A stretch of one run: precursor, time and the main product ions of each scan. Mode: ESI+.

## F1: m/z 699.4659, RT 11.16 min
117.098 6
158.964 6
164.164 5
175.152 6
175.903 6
204.143 6
206.898 7
226.969 6
292.191 7
319.239 6
330.272 6
342.714 6
365.262 5
380.788 6
408.785 5
535.239 5
574.417 6
619.494 5
668.302 5
676.017 7
696.538 5
699.467 100

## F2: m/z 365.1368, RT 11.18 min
93.071 81
101.903 70
107.967 67
147.068 65
158.920 88
162.020 65
175.039 81
188.805 87
209.099 64
231.061 80
237.015 38
256.258 83
287.082 83
294.199 80
319.169 83
322.977 72
324.325 65
345.200 67
363.186 57
363.232 100
363.324 88

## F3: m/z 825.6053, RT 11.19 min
165.111 30
179.105 36
200.973 33
208.944 29
223.101 31
226.948 32
272.210 28
286.150 27
295.130 27
298.016 34
334.168 60
335.162 50
352.178 100
365.170 29
403.156 28
459.315 40
464.300 44
478.322 30
502.314 30
522.818 28
822.598 29
825.595 65

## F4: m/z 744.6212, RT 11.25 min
206.115 2
213.100 3
223.127 2
233.106 2
251.117 4
269.087 3
269.133 5
273.159 3
308.181 6
309.189 3
324.189 3
417.346 2
632.482 8
633.478 2
635.462 4
684.596 6
685.594 3
686.599 2
687.562 3
688.592 4
742.604 16
744.620 100

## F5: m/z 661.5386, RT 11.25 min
177.077 13
204.108 12
254.311 14
255.095 15
305.203 12
306.176 12
311.059 12
323.012 12
371.230 12
419.241 11
432.194 11
477.377 42
478.375 28
486.005 12
489.359 14
510.611 15
534.137 13
549.399 20
658.566 19
658.651 14
659.535 18
661.539 100

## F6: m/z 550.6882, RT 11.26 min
154.997 4
157.103 4
163.016 6
176.081 4
218.136 4
273.202 6
293.206 4
294.920 4
313.377 5
344.946 5
383.176 4
383.928 6
431.054 4
432.872 5
440.996 5
449.811 5
467.368 4
485.448 4
510.463 4
547.461 4
547.856 4
550.689 100

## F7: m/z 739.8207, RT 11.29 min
87.074 14
91.006 12
102.058 13
164.063 12
216.998 12
244.215 13
306.230 33
307.240 13
308.162 13
308.249 100
308.302 16
309.245 21
312.147 12
385.871 13
407.169 13
471.345 12
518.427 12
630.604 13
682.736 19
684.747 28
736.686 23
737.736 18

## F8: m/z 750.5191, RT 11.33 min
175.039 12
195.801 14
206.088 12
251.089 14
252.097 13
253.105 12
269.100 28
313.135 12
340.208 25
355.085 12
471.846 11
636.389 13
688.473 15
688.512 15
688.532 19
689.493 12
691.492 15
746.539 33
747.499 77
748.417 12
748.516 100
750.516 28

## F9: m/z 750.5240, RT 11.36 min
143.090 11
202.992 11
226.949 12
233.081 14
246.141 11
251.091 73
252.094 31
269.100 22
309.157 17
310.161 11
384.429 11
402.249 14
408.947 12
575.360 16
635.381 12
636.400 13
688.510 15
689.513 20
746.546 25
747.504 100
748.514 79
750.523 30

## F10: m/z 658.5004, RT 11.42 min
115.082 3
144.091 3
188.104 3
225.077 7
271.993 4
414.226 4
432.233 10
434.250 7
435.255 5
477.342 4
489.313 4
544.357 24
545.368 8
546.381 11
547.378 13
548.375 4
549.338 4
561.343 3
591.388 3
656.286 5
656.485 68
658.501 100

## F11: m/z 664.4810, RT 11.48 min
91.058 6
186.124 7
226.077 6
226.952 8
243.954 7
244.171 6
294.945 6
311.023 6
363.075 5
438.275 5
464.517 5
510.563 7
549.336 6
581.878 6
601.434 11
602.435 6
651.695 7
660.513 8
661.393 9
661.463 100
662.466 97
664.481 33

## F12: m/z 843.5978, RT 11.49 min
130.156 12
133.089 15
145.107 13
159.135 12
176.132 14
226.960 15
244.159 12
256.162 13
287.186 14
318.866 14
331.730 17
341.203 14
392.781 13
458.283 15
565.065 13
608.052 12
783.579 14
783.650 14
784.579 16
814.998 13
841.575 23
843.606 100

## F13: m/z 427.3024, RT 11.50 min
90.977 8
106.948 7
158.963 13
162.055 8
162.998 9
164.820 7
176.073 9
180.852 9
195.018 9
234.898 8
244.025 8
254.038 7
261.709 8
300.898 7
301.143 9
324.323 9
329.684 8
340.810 8
358.221 8
425.289 12
425.360 16
427.306 100

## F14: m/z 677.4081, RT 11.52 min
107.968 15
159.133 13
162.128 15
175.052 15
184.976 13
206.903 13
218.919 18
243.296 12
269.178 15
351.175 12
398.118 15
409.265 20
422.951 12
453.216 12
476.362 13
594.974 14
616.484 36
630.995 16
674.545 13
675.477 35
675.577 16
677.409 100

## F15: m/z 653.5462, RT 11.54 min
106.064 15
158.981 18
169.909 14
189.098 18
208.140 23
264.123 100
265.130 24
310.110 14
329.251 14
349.207 14
352.313 14
370.236 15
417.117 13
432.236 19
440.330 15
482.369 15
496.312 14
585.352 14
622.396 14
651.436 20
651.490 13
651.534 13

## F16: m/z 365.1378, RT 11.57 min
81.071 72
90.973 44
96.919 43
161.017 41
162.050 45
162.995 39
176.067 51
183.182 41
184.172 100
184.886 46
199.960 53
200.867 47
213.008 59
227.036 24
231.022 51
243.099 52
338.826 49
349.331 35
350.328 64
363.259 42
365.136 71

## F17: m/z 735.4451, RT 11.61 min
81.068 15
107.966 13
134.115 14
216.940 14
231.975 14
237.105 15
242.273 16
273.196 14
288.188 13
294.944 13
345.176 15
362.913 15
403.297 13
416.278 14
455.315 13
508.169 13
575.437 28
575.530 13
731.542 13
732.518 18
733.543 22
735.448 100

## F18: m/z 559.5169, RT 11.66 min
175.037 14
198.985 13
216.924 16
229.091 13
278.208 14
289.157 14
320.918 14
333.042 13
359.117 13
371.158 13
393.219 12
458.296 12
483.430 14
507.495 12
513.622 14
515.320 13
516.320 13
524.860 12
537.353 13
556.540 18
557.484 22
559.514 100

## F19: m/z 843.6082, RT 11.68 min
87.040 9
97.061 10
200.126 12
226.966 9
256.112 9
288.191 9
295.940 9
307.131 10
394.233 10
425.220 9
443.900 11
506.807 11
509.311 11
574.362 9
658.250 9
762.642 11
772.606 12
783.590 18
784.583 11
785.580 9
841.553 9
843.604 100

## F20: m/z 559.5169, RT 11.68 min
62.076 15
125.099 15
222.075 17
227.959 14
255.009 18
278.189 13
311.119 13
337.180 20
402.354 13
414.276 15
426.520 15
427.107 15
457.279 14
513.402 14
515.318 25
516.321 19
527.438 16
535.609 15
556.583 17
557.400 18
557.434 38
559.516 100

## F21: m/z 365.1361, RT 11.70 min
90.976 61
134.151 55
142.941 49
175.050 75
184.166 100
226.195 44
231.058 51
279.125 59
324.354 48
346.698 58
349.312 69
354.084 37

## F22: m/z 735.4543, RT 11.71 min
97.065 13
162.998 16
163.115 13
173.112 14
252.998 17
280.089 15
345.189 14
351.225 20
381.238 19
462.119 14
513.493 14
575.443 16
599.287 14
610.419 17
618.515 14
641.416 14
654.421 15
732.457 22
732.543 14
733.473 13
733.538 28
735.453 100

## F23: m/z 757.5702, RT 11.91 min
115.119 9
157.106 12
166.099 10
173.086 9
175.132 8
200.112 10
203.129 9
206.044 8
259.925 8
266.073 9
279.198 8
437.220 10
439.272 8
504.974 9
515.161 8
573.409 8
610.846 8
645.440 18
645.520 9
691.066 8
755.631 8
757.570 100

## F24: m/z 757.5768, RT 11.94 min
151.154 10
158.963 9
176.184 14
177.114 10
186.142 11
226.945 11
234.904 12
281.056 20
299.065 10
316.120 11
345.254 10
348.327 9
355.069 17
431.249 12
452.311 9
474.307 10
515.382 12
645.460 21
646.449 11
754.638 16
755.459 9
757.575 100

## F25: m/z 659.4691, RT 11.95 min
50.073 17
133.089 14
158.963 14
176.068 13
201.163 13
216.922 16
227.208 18
266.990 15
290.947 14
304.970 13
429.291 14
437.202 13
457.411 13
495.458 13
516.857 13
587.455 13
600.142 13
602.565 13
619.013 13
657.460 19
657.501 13
659.467 100

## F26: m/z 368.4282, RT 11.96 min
90.974 3
91.051 5
95.082 5
107.969 4
109.880 3
121.108 4
131.951 3
134.016 4
144.085 4
151.066 3
164.913 5
173.084 3
183.188 4
228.982 3
235.980 4
307.932 3
324.327 15
325.334 5
326.338 3
359.697 3
366.379 4
368.428 100

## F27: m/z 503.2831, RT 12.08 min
137.135 12
162.050 11
171.004 9
183.059 10
184.897 10
200.860 12
213.010 9
241.099 9
255.260 10
258.142 9
259.117 11
287.149 11
343.141 9
353.232 9
399.231 18
432.952 9
439.204 12
444.297 9
457.281 35
496.861 14
501.347 23
503.286 100

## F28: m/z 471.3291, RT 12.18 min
116.050 9
162.047 10
172.116 14
176.064 11
212.232 10
237.063 11
241.186 14
260.011 13
287.173 22
295.177 9
317.171 9
324.786 12
336.063 11
347.170 9
354.341 12
403.171 11
425.309 11
466.692 14
469.092 12
469.385 9
469.479 10
471.328 100

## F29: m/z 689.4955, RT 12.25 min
117.089 8
130.167 8
140.977 6
176.068 10
222.116 8
225.757 7
232.070 7
280.974 8
466.254 12
557.177 8
567.473 7
573.103 9
577.364 12
578.380 13
579.391 11
608.061 7
632.388 6
685.423 8
686.434 15
687.010 7
687.440 7
689.497 100

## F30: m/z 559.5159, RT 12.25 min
135.002 17
147.000 14
158.987 16
176.061 17
184.989 17
191.112 13
202.005 15
205.162 17
243.944 13
250.103 17
252.874 16
274.283 13
293.132 15
395.204 15
444.154 14
451.267 15
459.262 14
556.066 14
557.435 16
557.503 21
557.543 15
559.513 100

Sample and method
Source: Pseudomonas aeruginosa
MS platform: maXis
Preparation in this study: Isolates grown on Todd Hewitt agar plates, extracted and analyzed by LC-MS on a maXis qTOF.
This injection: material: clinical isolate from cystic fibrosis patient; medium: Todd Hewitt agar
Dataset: CF Strains Todd Hewitt Agar
MassIVE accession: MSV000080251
